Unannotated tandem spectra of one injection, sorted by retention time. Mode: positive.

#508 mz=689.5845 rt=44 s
```text
184.072 [1.00]
671.549 [0.04]
503.294 [0.02]
548.486 [0.02]
671.523 [0.02]
```

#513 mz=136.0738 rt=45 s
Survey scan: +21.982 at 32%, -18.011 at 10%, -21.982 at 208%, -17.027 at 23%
```text
119.034 [1.00]
91.054 [0.75]
65.035 [0.30]
65.041 [0.30]
109.013 [0.30]
56.047 [0.15]
61.987 [0.15]
65.009 [0.15]
74.057 [0.15]
76.063 [0.15]
109.048 [0.15]
121.089 [0.15]
```

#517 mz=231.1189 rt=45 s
```text
43.054 [1.00]
62.063 [1.00]
97.044 [1.00]
148.084 [1.00]
149.073 [1.00]
44.047 [0.50]
57.068 [0.50]
58.071 [0.50]
67.055 [0.50]
71.046 [0.50]
81.068 [0.50]
105.073 [0.50]
125.027 [0.50]
144.046 [0.50]
213.235 [0.50]
```

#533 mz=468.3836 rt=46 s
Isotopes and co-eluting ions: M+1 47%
```text
177.108 [1.00]
89.056 [0.67]
283.165 [0.67]
283.196 [0.67]
133.083 [0.33]
177.125 [0.33]
```

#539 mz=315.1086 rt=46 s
```text
184.082 [1.00]
240.069 [0.75]
71.082 [0.50]
72.086 [0.50]
159.091 [0.50]
216.113 [0.50]
240.089 [0.50]
283.078 [0.50]
57.068 [0.25]
58.066 [0.25]
67.054 [0.25]
71.087 [0.25]
84.086 [0.25]
101.060 [0.25]
105.066 [0.25]
116.063 [0.25]
117.066 [0.25]
121.094 [0.25]
132.075 [0.25]
212.083 [0.25]
271.132 [0.25]
283.087 [0.25]
```

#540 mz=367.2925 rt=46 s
```text
160.040 [1.00]
217.062 [0.80]
114.039 [0.43]
202.036 [0.31]
200.038 [0.29]
91.056 [0.23]
203.078 [0.22]
90.054 [0.17]
70.062 [0.13]
98.060 [0.13]
176.070 [0.13]
217.093 [0.13]
220.041 [0.13]
315.249 [0.13]
317.088 [0.13]
55.051 [0.09]
69.073 [0.09]
87.028 [0.09]
116.066 [0.09]
131.079 [0.09]
133.104 [0.09]
142.031 [0.09]
148.074 [0.09]
158.040 [0.09]
172.034 [0.09]
172.042 [0.09]
185.067 [0.09]
203.088 [0.09]
```

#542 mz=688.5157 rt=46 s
```text
503.307 [1.00]
688.519 [0.66]
133.084 [0.47]
177.110 [0.24]
89.059 [0.17]
221.141 [0.17]
671.462 [0.17]
45.035 [0.13]
431.070 [0.13]
547.463 [0.13]
671.505 [0.13]
184.069 [0.09]
257.251 [0.09]
283.168 [0.09]
309.193 [0.09]
353.198 [0.09]
415.247 [0.09]
503.354 [0.09]
73.067 [0.04]
85.103 [0.04]
87.041 [0.04]
133.063 [0.04]
175.096 [0.04]
257.226 [0.04]
265.159 [0.04]
265.170 [0.04]
299.240 [0.04]
309.178 [0.04]
```

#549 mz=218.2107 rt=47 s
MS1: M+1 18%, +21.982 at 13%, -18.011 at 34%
```text
57.075 [1.00]
88.074 [1.00]
145.068 [1.00]
43.052 [0.67]
44.051 [0.67]
57.071 [0.67]
70.060 [0.67]
71.087 [0.67]
118.068 [0.67]
200.199 [0.67]
43.055 [0.33]
80.054 [0.33]
88.085 [0.33]
98.973 [0.33]
102.084 [0.33]
106.078 [0.33]
118.059 [0.33]
145.078 [0.33]
147.045 [0.33]
148.060 [0.33]
157.071 [0.33]
```

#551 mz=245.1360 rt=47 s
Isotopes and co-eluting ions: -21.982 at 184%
```text
87.041 [1.00]
43.018 [0.50]
44.053 [0.50]
55.052 [0.50]
69.068 [0.50]
71.046 [0.50]
81.067 [0.50]
84.087 [0.50]
86.035 [0.50]
94.070 [0.50]
105.073 [0.50]
107.080 [0.50]
130.053 [0.50]
130.070 [0.50]
132.042 [0.50]
144.049 [0.50]
157.075 [0.50]
158.055 [0.50]
```

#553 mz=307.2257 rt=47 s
```text
165.122 [1.00]
73.064 [0.25]
88.020 [0.25]
95.080 [0.25]
100.076 [0.25]
109.064 [0.25]
158.055 [0.25]
158.071 [0.25]
191.101 [0.25]
245.224 [0.25]
```

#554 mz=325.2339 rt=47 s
```text
161.094 [1.00]
59.045 [0.67]
91.055 [0.67]
93.069 [0.67]
107.080 [0.67]
109.064 [0.67]
135.118 [0.67]
145.099 [0.67]
147.116 [0.67]
171.114 [0.67]
173.138 [0.67]
177.129 [0.67]
189.121 [0.67]
284.311 [0.67]
57.033 [0.33]
59.049 [0.33]
67.054 [0.33]
71.083 [0.33]
81.067 [0.33]
88.076 [0.33]
89.056 [0.33]
107.086 [0.33]
117.066 [0.33]
119.081 [0.33]
119.091 [0.33]
121.105 [0.33]
131.082 [0.33]
133.081 [0.33]
```

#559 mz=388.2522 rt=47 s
```text
89.059 [1.00]
133.081 [0.57]
45.035 [0.46]
177.112 [0.13]
285.255 [0.10]
129.050 [0.07]
57.039 [0.05]
58.071 [0.05]
71.087 [0.05]
81.070 [0.05]
87.037 [0.05]
131.070 [0.05]
296.335 [0.05]
371.228 [0.05]
57.030 [0.02]
73.065 [0.02]
75.042 [0.02]
83.086 [0.02]
91.050 [0.02]
91.074 [0.02]
95.095 [0.02]
101.054 [0.02]
109.096 [0.02]
126.012 [0.02]
126.019 [0.02]
147.069 [0.02]
175.107 [0.02]
177.123 [0.02]
```

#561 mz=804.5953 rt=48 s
```text
804.595 [1.00]
591.358 [0.37]
184.076 [0.29]
591.344 [0.29]
133.084 [0.22]
787.547 [0.13]
787.626 [0.13]
89.059 [0.09]
184.088 [0.09]
221.133 [0.09]
745.460 [0.09]
745.506 [0.09]
87.041 [0.04]
175.091 [0.04]
177.106 [0.04]
219.160 [0.04]
219.177 [0.04]
329.302 [0.04]
448.211 [0.04]
786.530 [0.04]
786.612 [0.04]
802.122 [0.04]
```

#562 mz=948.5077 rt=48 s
```text
948.498 [1.00]
782.566 [0.20]
782.519 [0.15]
782.535 [0.10]
286.314 [0.05]
804.515 [0.05]
804.595 [0.05]
```

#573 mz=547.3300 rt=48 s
```text
89.059 [1.00]
45.032 [0.67]
133.084 [0.67]
89.065 [0.33]
227.211 [0.33]
227.222 [0.33]
404.242 [0.33]
```

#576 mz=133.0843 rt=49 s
```text
45.034 [1.00]
91.050 [1.00]
59.992 [0.50]
63.995 [0.50]
74.060 [0.50]
77.031 [0.50]
77.041 [0.50]
79.055 [0.50]
104.054 [0.50]
104.063 [0.50]
```

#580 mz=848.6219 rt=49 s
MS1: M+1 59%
```text
848.625 [1.00]
635.387 [0.14]
89.059 [0.10]
635.344 [0.10]
831.600 [0.10]
89.051 [0.05]
133.089 [0.05]
175.093 [0.05]
184.076 [0.05]
221.152 [0.05]
283.263 [0.05]
309.178 [0.05]
635.411 [0.05]
831.560 [0.05]
831.584 [0.05]
831.637 [0.05]
```

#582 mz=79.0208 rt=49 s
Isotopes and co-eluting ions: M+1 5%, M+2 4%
```text
63.999 [1.00]
46.997 [0.86]
48.977 [0.20]
44.981 [0.18]
61.012 [0.13]
62.991 [0.13]
45.991 [0.08]
79.023 [0.08]
62.021 [0.06]
```

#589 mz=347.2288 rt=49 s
```text
285.293 [1.00]
88.021 [0.25]
88.074 [0.25]
109.104 [0.25]
156.099 [0.25]
284.285 [0.25]
299.298 [0.25]
304.131 [0.25]
```

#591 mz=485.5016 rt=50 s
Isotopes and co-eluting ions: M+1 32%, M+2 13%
```text
256.260 [1.00]
133.101 [0.42]
485.495 [0.19]
91.051 [0.13]
228.233 [0.13]
256.287 [0.13]
256.231 [0.06]
284.285 [0.06]
444.287 [0.06]
483.982 [0.06]
```

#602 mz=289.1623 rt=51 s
```text
289.165 [1.00]
88.075 [0.33]
106.079 [0.22]
271.273 [0.22]
271.283 [0.22]
43.052 [0.11]
45.030 [0.11]
57.071 [0.11]
70.060 [0.11]
72.076 [0.11]
72.087 [0.11]
86.103 [0.11]
89.080 [0.11]
102.084 [0.11]
106.097 [0.11]
107.083 [0.11]
109.101 [0.11]
113.074 [0.11]
136.076 [0.11]
149.023 [0.11]
149.086 [0.11]
157.075 [0.11]
245.261 [0.11]
```

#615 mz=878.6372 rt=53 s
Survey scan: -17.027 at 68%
```text
679.411 [1.00]
679.448 [0.60]
679.386 [0.40]
861.605 [0.40]
89.060 [0.20]
133.078 [0.20]
184.070 [0.20]
679.477 [0.20]
780.578 [0.20]
861.556 [0.20]
```

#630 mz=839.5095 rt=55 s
```text
839.508 [1.00]
754.534 [0.64]
781.556 [0.21]
695.475 [0.14]
780.487 [0.14]
124.997 [0.07]
184.067 [0.07]
213.243 [0.07]
386.268 [0.07]
754.607 [0.07]
779.510 [0.07]
784.576 [0.07]
```

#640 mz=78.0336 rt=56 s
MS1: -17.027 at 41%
```text
52.020 [1.00]
```

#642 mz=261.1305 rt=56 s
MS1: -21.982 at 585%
```text
261.126 [1.00]
261.269 [0.13]
```

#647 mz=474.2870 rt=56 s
```text
133.086 [1.00]
362.186 [0.75]
89.059 [0.50]
73.064 [0.25]
87.043 [0.25]
103.069 [0.25]
323.225 [0.25]
361.186 [0.25]
418.241 [0.25]
418.261 [0.25]
```

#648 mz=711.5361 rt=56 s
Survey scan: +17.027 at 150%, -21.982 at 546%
```text
652.433 [1.00]
652.462 [1.00]
184.064 [0.50]
```

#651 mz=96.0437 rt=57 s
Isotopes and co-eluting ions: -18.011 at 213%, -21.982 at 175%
```text
63.997 [1.00]
79.023 [0.45]
61.006 [0.15]
```

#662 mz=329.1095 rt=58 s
```text
98.981 [1.00]
211.034 [0.26]
269.044 [0.26]
80.972 [0.17]
90.053 [0.17]
222.057 [0.17]
240.056 [0.17]
240.071 [0.17]
240.082 [0.17]
268.063 [0.17]
284.090 [0.17]
89.059 [0.09]
118.980 [0.09]
121.094 [0.09]
122.100 [0.09]
125.022 [0.09]
133.079 [0.09]
176.981 [0.09]
185.065 [0.09]
212.038 [0.09]
223.030 [0.09]
237.111 [0.09]
238.090 [0.09]
241.041 [0.09]
266.072 [0.09]
286.069 [0.09]
311.306 [0.09]
```

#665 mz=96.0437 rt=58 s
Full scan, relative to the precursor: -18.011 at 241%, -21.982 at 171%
```text
96.047 [1.00]
64.001 [0.67]
78.035 [0.33]
79.038 [0.33]
```

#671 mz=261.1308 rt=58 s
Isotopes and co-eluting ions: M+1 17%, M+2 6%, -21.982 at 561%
```text
70.062 [1.00]
172.080 [0.50]
57.070 [0.25]
119.084 [0.25]
136.077 [0.25]
146.060 [0.25]
173.066 [0.25]
198.069 [0.25]
199.089 [0.25]
243.076 [0.25]
```

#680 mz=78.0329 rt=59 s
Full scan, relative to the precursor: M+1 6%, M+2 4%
```text
52.021 [1.00]
```

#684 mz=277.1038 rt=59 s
```text
70.066 [1.00]
259.260 [1.00]
71.058 [0.50]
71.083 [0.50]
106.086 [0.50]
107.082 [0.50]
123.048 [0.50]
137.061 [0.50]
149.019 [0.50]
214.204 [0.50]
220.108 [0.50]
235.176 [0.50]
```

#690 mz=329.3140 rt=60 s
```text
98.983 [1.00]
45.032 [0.38]
211.040 [0.25]
240.056 [0.25]
269.030 [0.25]
80.968 [0.13]
80.978 [0.13]
93.068 [0.13]
122.070 [0.13]
177.110 [0.13]
184.045 [0.13]
213.060 [0.13]
222.049 [0.13]
241.052 [0.13]
251.019 [0.13]
```

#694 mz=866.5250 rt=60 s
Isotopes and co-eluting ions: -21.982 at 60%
```text
358.379 [1.00]
866.520 [0.27]
340.363 [0.13]
781.535 [0.13]
866.524 [0.13]
184.070 [0.07]
781.590 [0.07]
808.541 [0.07]
```

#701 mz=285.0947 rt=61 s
```text
214.093 [1.00]
242.098 [0.75]
89.065 [0.50]
171.095 [0.50]
242.085 [0.50]
57.066 [0.25]
70.066 [0.25]
90.063 [0.25]
95.081 [0.25]
182.068 [0.25]
186.101 [0.25]
212.980 [0.25]
214.079 [0.25]
```

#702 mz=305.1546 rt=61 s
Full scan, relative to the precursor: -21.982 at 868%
```text
305.159 [1.00]
74.058 [0.10]
```

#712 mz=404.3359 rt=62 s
```text
186.185 [1.00]
262.208 [0.39]
88.077 [0.29]
123.053 [0.29]
200.201 [0.29]
228.227 [0.29]
276.216 [0.29]
400.366 [0.29]
74.062 [0.19]
97.099 [0.19]
102.088 [0.19]
232.192 [0.19]
244.191 [0.19]
246.202 [0.19]
246.224 [0.19]
69.067 [0.10]
81.067 [0.10]
106.084 [0.10]
118.085 [0.10]
142.153 [0.10]
172.163 [0.10]
202.176 [0.10]
214.184 [0.10]
214.210 [0.10]
216.193 [0.10]
216.204 [0.10]
228.180 [0.10]
228.235 [0.10]
```

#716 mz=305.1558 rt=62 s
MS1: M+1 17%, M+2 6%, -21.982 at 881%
```text
145.105 [1.00]
200.167 [1.00]
242.245 [1.00]
```

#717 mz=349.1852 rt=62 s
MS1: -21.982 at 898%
```text
57.069 [1.00]
85.102 [1.00]
109.101 [1.00]
111.047 [1.00]
246.134 [1.00]
257.249 [1.00]
287.292 [1.00]
```

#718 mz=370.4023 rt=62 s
```text
89.048 [1.00]
89.065 [1.00]
95.084 [1.00]
133.083 [1.00]
163.145 [1.00]
202.214 [1.00]
352.332 [1.00]
```

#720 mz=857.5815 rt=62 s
```text
857.572 [1.00]
857.589 [0.78]
755.538 [0.47]
798.504 [0.31]
374.350 [0.16]
755.515 [0.16]
755.581 [0.16]
798.544 [0.16]
```

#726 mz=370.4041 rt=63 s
```text
370.408 [1.00]
358.369 [0.60]
59.048 [0.06]
96.040 [0.06]
102.063 [0.06]
123.050 [0.06]
133.089 [0.06]
199.089 [0.06]
230.241 [0.06]
310.103 [0.06]
311.279 [0.06]
314.336 [0.06]
340.345 [0.06]
340.366 [0.06]
352.327 [0.06]
358.332 [0.06]
```

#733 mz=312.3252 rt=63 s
```text
89.053 [1.00]
312.321 [1.00]
93.067 [0.50]
112.063 [0.50]
137.061 [0.50]
165.055 [0.50]
```

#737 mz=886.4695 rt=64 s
```text
782.585 [1.00]
784.552 [0.52]
768.575 [0.17]
782.628 [0.17]
```

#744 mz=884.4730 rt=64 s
```text
884.465 [1.00]
782.569 [0.93]
780.522 [0.26]
780.558 [0.17]
782.620 [0.17]
766.562 [0.09]
780.593 [0.09]
782.491 [0.09]
783.576 [0.09]
```

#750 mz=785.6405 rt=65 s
```text
184.072 [1.00]
185.075 [0.18]
86.095 [0.06]
726.471 [0.06]
726.513 [0.06]
185.094 [0.03]
663.427 [0.03]
663.481 [0.03]
725.468 [0.03]
726.487 [0.03]
783.136 [0.03]
```

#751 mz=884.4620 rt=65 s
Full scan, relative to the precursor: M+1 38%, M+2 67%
```text
884.453 [1.00]
782.578 [0.70]
780.562 [0.38]
780.515 [0.22]
780.590 [0.15]
782.637 [0.15]
785.568 [0.15]
785.592 [0.15]
476.293 [0.08]
721.469 [0.08]
723.464 [0.08]
785.635 [0.08]
824.527 [0.08]
848.498 [0.08]
```

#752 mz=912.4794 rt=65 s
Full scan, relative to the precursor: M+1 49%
```text
912.467 [1.00]
808.594 [0.72]
808.558 [0.54]
810.597 [0.36]
792.543 [0.18]
794.542 [0.18]
```

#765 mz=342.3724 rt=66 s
```text
87.043 [1.00]
71.089 [0.67]
43.054 [0.33]
57.036 [0.33]
68.056 [0.33]
69.062 [0.33]
69.069 [0.33]
72.075 [0.33]
81.066 [0.33]
89.060 [0.33]
93.065 [0.33]
96.094 [0.33]
97.103 [0.33]
98.103 [0.33]
103.073 [0.33]
132.005 [0.33]
133.084 [0.33]
174.186 [0.33]
183.143 [0.33]
230.252 [0.33]
324.376 [0.33]
```

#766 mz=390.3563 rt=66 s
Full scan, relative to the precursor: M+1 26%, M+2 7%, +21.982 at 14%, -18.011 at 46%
```text
328.320 [1.00]
284.287 [0.72]
292.301 [0.39]
328.300 [0.39]
45.036 [0.26]
89.061 [0.26]
316.292 [0.26]
45.029 [0.13]
91.058 [0.13]
102.088 [0.13]
109.096 [0.13]
126.014 [0.13]
131.066 [0.13]
134.081 [0.13]
135.084 [0.13]
135.095 [0.13]
292.285 [0.13]
342.357 [0.13]
372.352 [0.13]
```

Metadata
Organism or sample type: Homo sapiens
Instrument: ABI Sciex 6600 TripleTOF
Genotype: wild type
Material: Cultured cells
Strain: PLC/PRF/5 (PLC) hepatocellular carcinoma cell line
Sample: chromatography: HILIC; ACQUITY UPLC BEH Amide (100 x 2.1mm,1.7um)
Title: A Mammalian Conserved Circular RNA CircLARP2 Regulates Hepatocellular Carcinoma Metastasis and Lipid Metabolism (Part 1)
